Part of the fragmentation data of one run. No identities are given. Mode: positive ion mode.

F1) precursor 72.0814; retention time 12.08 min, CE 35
> 72.081  100
> 55.055  20
> 57.058  7
> 56.050  1
> 53.039  1

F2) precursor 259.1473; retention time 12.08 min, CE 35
> 215.081  100
> 212.976  25
> 217.158  21
> 144.928  20
> 235.993  19
> 225.873  12
> 82.947  12
> 87.105  11
> 127.993  11

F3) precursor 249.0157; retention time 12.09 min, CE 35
> 244.010  100
> 226.000  76
> 182.994  38
> 164.984  16
> 249.016  15
> 207.990  10
> 207.914  7
> 225.945  7
> 225.925  6
> 161.096  5

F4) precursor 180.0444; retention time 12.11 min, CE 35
> 56.966  100
> 134.013  85
> 116.002  73
> 97.992  25
> 152.023  20
> 157.029  11
> 139.018  9
> 174.992  4
> 175.056  4
> 107.071  3

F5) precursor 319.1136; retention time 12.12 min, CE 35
> 319.113  100
> 292.924  22
> 216.768  20
> 216.110  18
> 292.863  18
> 128.954  16
> 167.082  12
> 216.781  8
> 314.108  6
> 260.101  6

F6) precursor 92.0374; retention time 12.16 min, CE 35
> 52.019  100
> 65.027  23
> 92.037  11
> 75.994  8
> 74.061  7
> 76.010  7

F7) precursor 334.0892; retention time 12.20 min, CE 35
> 288.057  100
> 306.068  88
> 311.073  16
> 310.902  12
> 286.042  12
> 128.954  11
> 329.085  10
> 304.051  10
> 270.048  6
> 56.966  5

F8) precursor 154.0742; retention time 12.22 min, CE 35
> 89.055  100
> 107.066  38
> 136.064  38
> 154.074  15
> 58.066  5
> 59.074  4

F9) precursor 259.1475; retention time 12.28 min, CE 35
> 217.266  100
> 62.982  78
> 231.175  66
> 151.006  50
> 217.159  46
> 157.175  39
> 65.903  38
> 81.901  37
> 247.054  37

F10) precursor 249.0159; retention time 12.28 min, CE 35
> 244.010  100
> 226.000  70
> 249.016  11
> 96.958  11
> 215.074  11
> 200.021  6
> 207.989  5
> 114.968  2
> 198.006  2

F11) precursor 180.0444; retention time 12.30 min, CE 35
> 134.013  100
> 56.966  81
> 116.002  73
> 97.992  24
> 152.023  23
> 118.035  15
> 157.046  12
> 175.057  12
> 100.025  11
> 157.029  11

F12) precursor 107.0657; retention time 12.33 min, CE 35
> 89.055  100
> 60.057  28
> 107.066  8
> 61.048  6
> 61.042  3
> 91.055  2
> 66.969  2
> 81.982  2

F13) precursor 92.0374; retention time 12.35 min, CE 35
> 52.019  100
> 65.027  19
> 72.936  8
> 92.037  7
> 71.957  7
> 54.999  6

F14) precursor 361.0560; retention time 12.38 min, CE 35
> 214.006  100
> 361.057  61
> 250.024  29
> 244.011  24
> 226.000  23
> 232.005  20
> 232.015  19
> 343.049  12
> 216.190  12
> 96.958  6

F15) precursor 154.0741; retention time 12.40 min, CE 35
> 89.055  100
> 107.066  37
> 136.064  36
> 154.074  14
> 60.057  2

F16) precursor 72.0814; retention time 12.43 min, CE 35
> 72.081  100
> 55.055  22
> 57.058  7
> 56.050  1

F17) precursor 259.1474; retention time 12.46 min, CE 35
> 151.006  100
> 217.272  57
> 63.027  49
> 169.017  19
> 254.016  11
> 217.158  11
> 123.011  9
> 166.056  8
> 62.983  8
> 53.970  8

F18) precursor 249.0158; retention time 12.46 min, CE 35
> 244.010  100
> 226.000  74
> 249.016  15
> 96.958  10
> 200.021  6
> 207.990  5
> 114.968  3

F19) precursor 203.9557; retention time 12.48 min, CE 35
> 136.950  100
> 162.929  97
> 158.013  78
> 180.939  67
> 140.002  33
> 176.024  28
> 191.105  14

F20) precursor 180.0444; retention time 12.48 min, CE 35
> 134.013  100
> 56.966  93
> 116.002  78
> 97.992  31
> 152.023  25
> 157.046  13
> 89.055  13
> 157.028  13
> 174.985  10
> 100.025  9

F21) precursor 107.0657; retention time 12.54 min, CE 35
> 89.055  100
> 60.057  25
> 107.066  5
> 61.049  3
> 59.953  3
> 103.976  3
> 56.013  3
> 58.087  3

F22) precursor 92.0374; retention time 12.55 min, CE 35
> 52.019  100
> 65.027  19
> 92.037  8
> 51.967  7

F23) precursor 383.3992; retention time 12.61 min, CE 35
> 214.006  100
> 220.169  56
> 253.996  50
> 193.133  30
> 366.013  28
> 244.010  25
> 192.024  22
> 247.981  20
> 128.954  20
> 213.963  19

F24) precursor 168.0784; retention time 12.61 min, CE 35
> 168.078  100
> 102.022  7
> 145.028  7
> 109.005  6
> 120.033  5
> 163.020  4
> 145.009  4
> 128.953  3
> 60.082  3
> 72.884  3

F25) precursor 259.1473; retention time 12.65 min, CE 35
> 151.006  100
> 218.846  69
> 63.027  59
> 62.982  49
> 218.859  48
> 213.023  44
> 217.159  32
> 236.907  26
> 173.132  25
> 60.052  25

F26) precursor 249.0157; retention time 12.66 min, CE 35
> 244.011  100
> 226.000  74
> 96.958  13
> 249.016  13
> 219.254  8
> 200.020  6
> 207.990  5
> 207.914  5
> 182.010  4
> 222.912  3

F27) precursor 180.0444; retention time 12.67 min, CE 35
> 56.966  100
> 134.013  99
> 116.002  77
> 97.992  33
> 152.023  24
> 157.029  16
> 139.018  9
> 174.985  9
> 126.132  4
> 62.983  4

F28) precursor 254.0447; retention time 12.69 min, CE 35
> 208.013  100
> 230.949  72
> 212.938  69
> 128.954  34
> 190.003  33
> 249.027  31
> 62.982  29
> 146.997  28
> 214.006  22
> 248.940  18

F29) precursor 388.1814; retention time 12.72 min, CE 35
> 268.908  100
> 294.887  88
> 338.877  51
> 312.898  46
> 382.867  28
> 226.976  17
> 276.889  17
> 67.003  16
> 277.820  16
> 332.849  15

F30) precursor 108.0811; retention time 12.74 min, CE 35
> 108.081  100
> 82.971  2
> 55.960  2
> 69.922  1
> 75.984  1

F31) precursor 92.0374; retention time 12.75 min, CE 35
> 52.019  100
> 65.027  19
> 92.037  13
> 66.022  10
> 73.025  9
> 76.018  8
> 73.064  8
> 70.004  8

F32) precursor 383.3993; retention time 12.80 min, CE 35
> 379.038  100
> 193.133  80
> 128.954  77
> 76.092  75
> 268.051  73
> 96.976  69
> 282.933  67
> 198.835  58
> 132.028  56

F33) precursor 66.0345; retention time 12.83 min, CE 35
> 66.035  100
> 61.626  3
> 55.043  2
> 59.076  2
> 59.213  2
> 64.085  2
> 53.298  2

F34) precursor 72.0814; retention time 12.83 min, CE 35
> 72.081  100
> 55.055  23
> 57.058  8
> 53.039  1
> 56.050  1

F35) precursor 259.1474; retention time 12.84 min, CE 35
> 218.844  100
> 213.024  29
> 217.159  24
> 62.983  21
> 101.030  20
> 254.721  20
> 70.102  19
> 73.095  16
> 69.997  15

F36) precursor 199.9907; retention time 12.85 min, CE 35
> 199.991  100
> 62.982  33
> 176.952  9
> 113.108  7
> 176.980  7
> 182.058  7
> 130.024  6
> 155.009  5
> 161.996  5
> 86.973  5

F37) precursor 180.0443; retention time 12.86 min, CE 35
> 134.013  100
> 56.966  86
> 116.002  64
> 97.992  22
> 152.023  18
> 157.028  8
> 139.018  7
> 62.982  7
> 174.985  5
> 165.092  3

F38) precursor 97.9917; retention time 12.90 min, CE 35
> 56.966  100

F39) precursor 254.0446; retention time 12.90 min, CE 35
> 208.013  100
> 230.949  71
> 212.939  49
> 128.954  34
> 190.003  24
> 248.960  23
> 146.997  19
> 226.024  15
> 162.008  12
> 231.029  11

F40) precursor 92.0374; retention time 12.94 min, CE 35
> 52.019  100
> 65.027  17
> 86.946  6

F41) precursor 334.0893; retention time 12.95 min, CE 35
> 288.058  100
> 306.068  91
> 128.954  22
> 311.074  19
> 286.042  13
> 278.908  13
> 304.053  11
> 329.085  10
> 252.929  9
> 270.048  8

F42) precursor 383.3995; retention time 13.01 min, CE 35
> 193.134  100
> 128.954  64
> 208.902  50
> 150.121  48
> 288.005  44
> 360.443  44
> 196.205  43
> 95.903  41
> 305.702  40
> 349.269  40

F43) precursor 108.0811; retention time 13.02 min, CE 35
> 108.081  100
> 62.923  2
> 86.932  1

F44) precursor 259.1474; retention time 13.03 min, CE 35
> 218.856  100
> 218.844  96
> 217.159  74
> 213.024  72
> 80.921  44
> 212.977  43
> 78.950  43
> 95.019  43
> 83.087  41
> 111.003  40

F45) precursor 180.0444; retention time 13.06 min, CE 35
> 134.013  100
> 56.966  88
> 116.002  63
> 97.992  28
> 152.023  27
> 157.029  16
> 139.018  9
> 174.985  7
> 62.983  6
> 138.055  5

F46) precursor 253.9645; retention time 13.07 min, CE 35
> 212.938  100
> 230.949  97
> 128.954  56
> 208.013  41
> 248.959  26
> 190.003  16
> 226.969  16
> 61.885  15
> 253.967  15
> 66.908  11

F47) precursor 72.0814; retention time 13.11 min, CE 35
> 72.082  100
> 55.055  20
> 57.058  7

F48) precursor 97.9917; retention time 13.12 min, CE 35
> 56.966  100

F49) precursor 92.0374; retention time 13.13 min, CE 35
> 52.019  100
> 65.027  16
> 92.037  14
> 72.997  9
> 67.067  7
> 74.061  7
> 71.027  6
> 69.988  6
> 90.125  6
> 86.912  6

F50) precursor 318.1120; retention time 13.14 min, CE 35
> 313.107  100
> 290.091  63
> 295.096  61
> 248.043  45
> 292.864  23
> 270.065  22
> 254.034  22
> 272.044  21
> 128.954  20
> 292.923  19

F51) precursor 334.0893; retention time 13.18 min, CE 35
> 288.057  100
> 306.068  78
> 128.954  28
> 311.074  13
> 304.053  12
> 286.042  11
> 236.077  9
> 329.084  9
> 308.885  8
> 310.901  6

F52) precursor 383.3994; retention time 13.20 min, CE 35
> 221.269  100
> 221.281  74
> 357.403  49
> 378.375  47
> 141.995  47
> 90.869  46
> 222.912  45
> 83.964  44
> 202.776  41

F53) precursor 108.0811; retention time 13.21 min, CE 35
> 108.081  100
> 72.924  2
> 58.074  1

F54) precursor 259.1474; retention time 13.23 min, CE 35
> 218.849  100
> 217.159  38
> 231.174  36
> 84.081  35
> 144.927  33
> 159.000  21
> 120.100  21
> 106.012  20

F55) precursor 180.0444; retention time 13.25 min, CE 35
> 134.013  100
> 56.966  86
> 116.002  70
> 97.992  29
> 152.023  22
> 157.029  15
> 174.985  10
> 139.018  7
> 62.982  6
> 159.153  4

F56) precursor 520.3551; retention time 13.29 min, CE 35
> 363.173  100
> 251.047  72
> 226.979  53
> 122.853  48
> 307.110  47
> 419.233  47
> 128.954  42
> 123.128  40
> 106.964  39
> 393.772  38

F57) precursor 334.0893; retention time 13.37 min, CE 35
> 288.057  100
> 306.068  75
> 128.954  30
> 311.074  16
> 304.053  12
> 236.078  8
> 329.085  8
> 286.040  7
> 234.995  7
> 246.011  6

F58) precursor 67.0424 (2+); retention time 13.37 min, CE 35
> 67.042  100
> 61.442  95
> 56.895  92
> 75.615  81
> 61.522  76
> 52.668  76
> 82.553  76
> 72.362  72
> 63.904  71
> 64.063  70

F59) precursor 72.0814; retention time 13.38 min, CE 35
> 72.082  100
> 55.055  21
> 57.058  7
> 56.050  1
> 53.039  1

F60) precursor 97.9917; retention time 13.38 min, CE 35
> 56.966  100

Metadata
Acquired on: Q Exactive
Preparation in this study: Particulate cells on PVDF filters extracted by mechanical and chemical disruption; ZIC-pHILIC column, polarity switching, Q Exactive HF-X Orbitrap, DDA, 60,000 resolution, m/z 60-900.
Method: HILIC positive mode DDA
Treatment: 13C7,15N-labelled homarine
Latitude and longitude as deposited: 48.15 N, 123.01 W
Time: 24 hours
Dose: 90 nM
Material: marine particulate matter on filter
Setting: Puget Sound seawater, 8 m depth, summer
Study: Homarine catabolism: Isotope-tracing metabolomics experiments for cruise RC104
